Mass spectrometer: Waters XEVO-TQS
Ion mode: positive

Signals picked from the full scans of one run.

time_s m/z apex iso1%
1118 100.180 5.8e7 -
1118 99.924 5.7e7 -
1118 100.116 5.3e7 -
1118 312.677 5.3e7 -
1118 100.244 5.0e7 -
1118 313.125 4.6e7 -
1118 100.308 3.8e7 -
1118 366.889 2.7e7 -
1118 284.387 2.6e7 -
1118 367.273 2.3e7 -
1118 100.372 2.2e7 -
1118 332.711 1.5e7 -
1118 292.579 1.3e7 -
1118 146.840 1.2e7 -
1118 122.838 1.1e7 -
1118 285.091 1.0e7 -
1118 224.798 1.0e7 -
1119 313.253 4.6e7 -
1119 278.882 1.8e7 -
1119 132.823 1.2e7 -
1119 109.077 1.1e7 -
1119 122.966 1.0e7 -
1119 144.472 9.8e6 -
1120 312.421 1.3e8 -
1120 99.988 5.8e7 -
1120 332.135 4.4e7 -
1120 213.853 1.2e7 -
1120 374.506 1.1e7 -
1120 123.030 1.0e7 -
1121 312.229 1.3e8 -
1121 312.101 1.3e8 -
1121 312.357 1.3e8 -
1121 312.037 1.3e8 -
1121 311.973 1.3e8 -
1121 312.485 1.3e8 -
1121 313.445 3.8e7 -
1121 313.509 3.6e7 -
1121 292.835 2.0e7 -
1121 313.637 1.8e7 -
1121 80.850 1.4e7 -
1121 80.978 1.4e7 -
1121 333.351 1.3e7 -
1121 144.920 1.2e7 -
1121 89.043 9.7e6 -
1122 313.381 4.7e7 -
1122 554.168 1.5e7 -
1122 554.104 1.5e7 -
1122 612.093 1.1e7 -
1122 70.930 9.7e6 -
1122 285.283 9.5e6 -
1123 312.165 1.3e8 -
1123 70.866 1.1e7 -
1123 81.234 1.1e7 -
1123 80.530 1.0e7 -
1124 313.317 4.4e7 -
1124 293.284 2.0e7 -
1124 293.411 1.5e7 -
1124 146.904 1.1e7 -
1124 104.916 1.1e7 -
1124 256.161 1.0e7 -
1124 122.710 9.7e6 -
1125 311.653 3.3e7 -
1125 367.081 2.6e7 -
1125 367.209 2.4e7 -
1125 367.465 1.3e7 -
1125 133.143 1.2e7 -
1125 133.207 1.1e7 -
1125 120.662 9.8e6 -
1126 331.815 3.6e7 -
1126 367.337 2.1e7 -
1126 367.401 2.1e7 -
1126 278.946 1.9e7 -
1126 553.912 1.9e7 -
1126 278.626 1.7e7 -
1126 279.266 1.6e7 -
1126 144.600 1.2e7 -
1126 104.852 9.5e6 -
1127 293.219 2.4e7 -
1127 293.347 1.8e7 -
1127 332.647 1.6e7 -
1127 255.904 1.0e7 -
1127 88.851 9.7e6 -
1128 132.695 1.2e7 -
1128 80.594 1.0e7 -
1128 284.643 1.0e7 -
1129 366.761 2.5e7 -
1129 292.899 2.4e7 -
1129 293.027 2.3e7 -
1129 95.060 1.4e7 -
1129 367.977 1.3e7 -
1129 105.172 1.1e7 -
1129 68.689 1.0e7 -
1129 232.991 1.0e7 -
1129 88.915 1.0e7 -
1129 68.946 9.8e6 -
1130 366.953 2.9e7 -
1130 554.040 1.6e7 -
1130 553.464 1.4e7 -
1130 366.569 1.4e7 -
1130 368.169 1.4e7 -
1130 367.913 1.3e7 -
1130 69.074 1.1e7 -
1130 367.657 9.9e6 -
1131 561.849 3.7e7 -
1131 367.145 2.6e7 -
1131 293.155 2.4e7 -
1131 366.697 2.1e7 -
1131 561.593 1.6e7 -
1131 553.400 1.4e7 -
1131 368.297 1.3e7 -
1131 488.307 1.1e7 -
1131 488.435 1.0e7 -
1131 261.025 9.5e6 -
1132 663.297 1.6e7 -
1132 553.336 1.6e7 -
1132 368.041 1.4e7 -
1132 80.658 1.1e7 -
1132 470.898 1.1e7 -
1132 663.553 1.0e7 -
1133 554.360 1.2e7 -
1133 664.001 1.1e7 -
1133 108.821 9.9e6 -
1133 170.906 9.8e6 -
1133 108.885 9.8e6 -
1134 663.169 2.0e7 -
1134 427.246 2.0e7 -
1134 292.707 1.7e7 -
1134 662.913 1.6e7 -
1134 663.361 1.5e7 -
1134 488.243 1.4e7 -
1134 663.873 9.9e6 -
1135 663.105 2.2e7 -
1135 323.750 2.1e7 -
1135 663.041 1.8e7 -
1135 663.425 1.7e7 -
1135 662.977 1.6e7 -
1135 822.478 1.5e7 -
1135 488.051 1.4e7 -
1135 663.937 1.2e7 -
1135 662.785 1.2e7 -
1135 663.489 1.2e7 -
1135 664.065 1.1e7 -
1135 400.300 1.0e7 -
1135 471.090 1.0e7 -
1135 554.424 1.0e7 -
1135 664.193 1.0e7 -
1135 823.118 9.8e6 -
1136 324.262 2.9e7 -
1136 553.720 2.0e7 -
1136 663.233 1.9e7 -
1136 553.784 1.8e7 -
1136 488.179 1.4e7 -
1136 132.951 1.4e7 -
1136 563.321 1.4e7 -
1136 488.115 1.3e7 -
1136 471.218 1.1e7 -
1136 471.026 1.1e7 -
1136 470.834 1.1e7 -
1136 133.271 1.1e7 -
1136 471.154 1.0e7 -
1137 323.942 2.8e7 -
1137 563.193 1.8e7 -
1137 662.849 1.4e7 -
1137 227.166 1.3e7 -
1137 487.923 1.2e7 -
1137 487.795 1.2e7 -
1137 487.859 1.1e7 -
1137 836.367 1.1e7 -
1137 88.979 1.0e7 -
1137 822.670 1.0e7 -
1137 399.852 1.0e7 -
1137 324.838 9.9e6 -
1137 324.902 9.8e6 -
1138 562.681 3.7e7 -
1138 324.006 2.9e7 -
1138 324.198 2.8e7 -
1138 324.070 2.8e7 -
1138 324.390 2.6e7 -
1138 323.878 2.6e7 -
1138 323.814 2.4e7 -
1138 822.286 1.4e7 -
1138 822.414 1.4e7 -
1138 554.232 1.3e7 -
1138 120.662 1.3e7 -
1138 226.846 1.3e7 -
1138 822.350 1.3e7 -
1138 824.270 1.2e7 -
1138 487.987 1.2e7 -
1138 373.738 1.2e7 -
1138 836.431 1.2e7 -
1138 226.782 1.1e7 -
1138 146.648 1.1e7 -
1138 88.787 1.1e7 -
1138 121.302 1.0e7 -
1138 822.094 1.0e7 -
1138 820.366 9.8e6 -
1138 145.112 9.8e6 -
1138 824.398 9.8e6 -
1138 796.428 9.5e6 -
1139 561.913 3.9e7 -
